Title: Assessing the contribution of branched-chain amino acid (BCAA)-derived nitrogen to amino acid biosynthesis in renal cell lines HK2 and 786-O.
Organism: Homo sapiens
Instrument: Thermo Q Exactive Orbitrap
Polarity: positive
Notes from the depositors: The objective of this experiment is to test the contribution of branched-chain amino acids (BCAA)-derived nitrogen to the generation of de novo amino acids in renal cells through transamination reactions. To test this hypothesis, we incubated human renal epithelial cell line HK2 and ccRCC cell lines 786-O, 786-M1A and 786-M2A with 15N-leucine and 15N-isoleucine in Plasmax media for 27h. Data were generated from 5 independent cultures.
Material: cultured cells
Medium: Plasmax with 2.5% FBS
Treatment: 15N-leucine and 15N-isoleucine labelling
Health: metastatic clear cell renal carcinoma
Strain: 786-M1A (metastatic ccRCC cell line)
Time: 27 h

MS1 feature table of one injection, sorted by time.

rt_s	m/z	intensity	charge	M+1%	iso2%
1275	271.200	9.8e4	-	-	-
1276	98.984	1.1e6	-	-	-
1276	424.361	3.0e5	-	-	-
1276	212.103	2.1e5	-	-	-
1276	496.418	2.1e5	-	-	-
1276	234.184	1.1e5	-	-	-
1276	327.023	9.8e4	-	-	-
1278	260.221	5.6e5	1	15	-
1278	332.161	2.5e5	-	-	-
1278	172.132	1.9e5	-	-	-
1278	267.170	9.2e4	-	-	-
1279	316.187	9.3e5	1	21	-
1279	438.377	4.8e5	1	25	-
1279	282.203	2.3e5	-	-	-
1279	252.158	9.8e4	-	-	-
1279	584.470	9.0e4	-	-	-
1280	344.033	5.6e5	-	-	-
1280	394.351	4.3e5	1	27	-
1280	380.335	2.9e5	1	22	-
1280	452.393	2.4e5	1	27	-
1280	154.122	1.7e5	-	-	-
1280	313.189	1.5e5	-	-	-
1280	304.265	1.2e5	-	-	-
1280	252.002	1.1e5	-	-	-
1280	330.216	1.1e5	-	-	-
1280	293.221	9.1e4	-	-	-
1280	264.252	9.0e4	-	-	-
1281	106.086	2.3e5	-	-	-
1281	85.050	2.0e5	-	-	-
1281	254.173	1.8e5	-	-	-
1281	220.132	1.7e5	-	-	-
1281	256.174	9.0e4	-	-	-
1283	408.367	2.8e5	-	-	-
1283	336.309	2.6e5	-	-	-
1283	326.208	2.5e5	-	-	-
1284	350.325	3.6e5	1	27	-
1284	230.247	1.6e5	-	-	-
1284	209.164	1.6e5	-	-	-
1284	226.179	1.1e5	-	-	-
1284	216.195	9.3e4	-	-	-
1286	251.174	4.2e5	1	19	-
1286	121.966	2.5e5	-	-	-
1286	161.095	1.5e5	-	-	-
1286	213.159	1.3e5	-	-	-
1286	150.026	1.3e5	-	-	-
1286	354.239	1.1e5	-	-	-
1286	123.964	9.6e4	-	-	-
1286	224.164	9.5e4	-	-	-
1286	319.283	9.2e4	-	-	-
1286	294.205	9.1e4	-	-	-
1286	223.179	8.2e4	-	-	-
1287	338.265	7.8e5	1	20	8
1287	290.185	3.5e5	1	21	-
1287	109.101	1.9e5	-	-	-
1287	306.245	1.8e5	-	-	-
1287	208.169	1.8e5	-	-	-
1287	196.169	1.4e5	-	-	-
1287	247.226	1.3e5	-	-	-
1287	235.180	1.1e5	-	-	-
1287	228.195	9.4e4	-	-	-
1287	278.210	9.1e4	-	-	-
1287	236.163	8.6e4	-	-	-
1287	209.153	8.4e4	-	-	-
1288	258.278	2.7e5	1	22	-
1288	244.226	2.5e5	-	-	-
1288	364.340	2.0e5	-	-	-
1288	306.299	1.2e5	-	-	-
1288	250.117	1.1e5	-	-	-
1288	144.065	9.6e4	-	-	-
1288	212.164	9.5e4	-	-	-
1288	273.156	9.2e4	-	-	-
1289	292.283	1.1e5	-	-	-
1289	289.272	8.3e4	-	-	-
1289	181.133	8.2e4	-	-	-
1291	180.101	1.9e5	-	-	-
1291	344.314	1.8e5	-	-	-
1291	205.085	1.8e5	-	-	-
1291	272.257	1.3e5	-	-	-
1291	366.296	1.0e5	-	-	-
1291	179.106	9.5e4	-	-	-
1292	238.179	2.1e5	-	-	-
1292	301.140	1.7e5	-	-	-
1292	315.252	1.3e5	-	-	-
1292	248.175	8.2e4	-	-	-
1293	202.179	4.0e5	-	-	-
1293	186.112	8.1e4	-	-	-
1295	98.984	9.6e5	-	-	-
1295	125.107	2.3e5	-	-	-
1295	186.184	9.3e4	-	-	-
1297	200.200	2.1e5	-	-	-
1297	139.050	1.3e5	-	-	-
1297	212.126	9.4e4	-	-	-
1297	221.153	9.2e4	-	-	-
1299	220.169	8.8e5	1	14	-
1299	247.179	1.2e5	-	-	-
1299	214.216	9.5e4	-	-	-
1299	144.976	9.1e4	-	-	-
1301	228.231	1.2e5	-	-	-
1303	222.184	1.0e5	-	-	-
1304	100.112	1.0e6	-	-	-
1304	139.122	1.0e5	-	-	-
1304	447.345	1.0e5	-	-	-
1305	250.987	2.2e5	-	-	-
1308	144.987	1.1e5	-	-	-
1308	388.252	9.6e4	-	-	-
1308	158.117	8.4e4	-	-	-
1312	98.984	8.3e5	-	-	-
1313	181.169	1.1e5	-	-	-
1314	195.185	9.6e4	-	-	-
1318	98.984	8.8e5	-	-	-
1318	83.060	8.4e5	-	-	-
1321	144.976	8.6e4	-	-	-
1323	373.234	1.0e5	-	-	-
1326	462.359	8.7e4	-	-	-
1328	372.230	4.0e5	-	-	-
1331	83.060	9.4e5	-	-	-
1341	88.075	7.8e5	-	-	-
1344	144.976	9.6e4	-	-	-
1351	144.987	9.8e4	-	-	-
1353	98.984	7.6e5	-	-	-
1361	98.984	7.6e5	-	-	-
1361	144.987	8.7e4	-	-	-
1364	144.976	1.1e5	-	-	-
1366	358.215	2.0e5	1	22	-
1371	84.044	8.3e5	-	-	-
1375	144.977	8.4e4	-	-	-
1376	98.984	7.9e5	-	-	-
1379	315.299	1.7e5	-	-	-
1380	144.976	9.3e4	-	-	-
1385	329.278	8.1e4	-	-	-
1388	98.984	7.9e5	-	-	-
1388	144.976	9.4e4	-	-	-
1395	98.984	7.1e5	-	-	-
1401	98.984	7.2e5	-	-	-
1401	144.987	9.7e4	-	-	-
1401	199.179	8.8e4	-	-	-
1405	144.976	8.7e4	-	-	-
1410	144.987	1.0e5	-	-	-
1415	304.298	9.2e5	-	-	-
1419	305.302	2.2e5	-	-	-
1419	144.987	1.1e5	-	-	-
1420	98.984	7.2e5	-	-	-
1422	144.976	8.8e4	-	-	-
1429	98.984	6.9e5	-	-	-
1432	139.050	1.1e5	-	-	-
1441	144.976	9.2e4	-	-	-
1444	199.179	9.6e4	-	-	-
1454	144.987	1.0e5	-	-	-
1459	144.987	9.9e4	-	-	-
1464	212.085	8.7e4	-	-	-
1475	144.976	8.9e4	-	-	-
1483	98.984	6.8e5	-	-	-
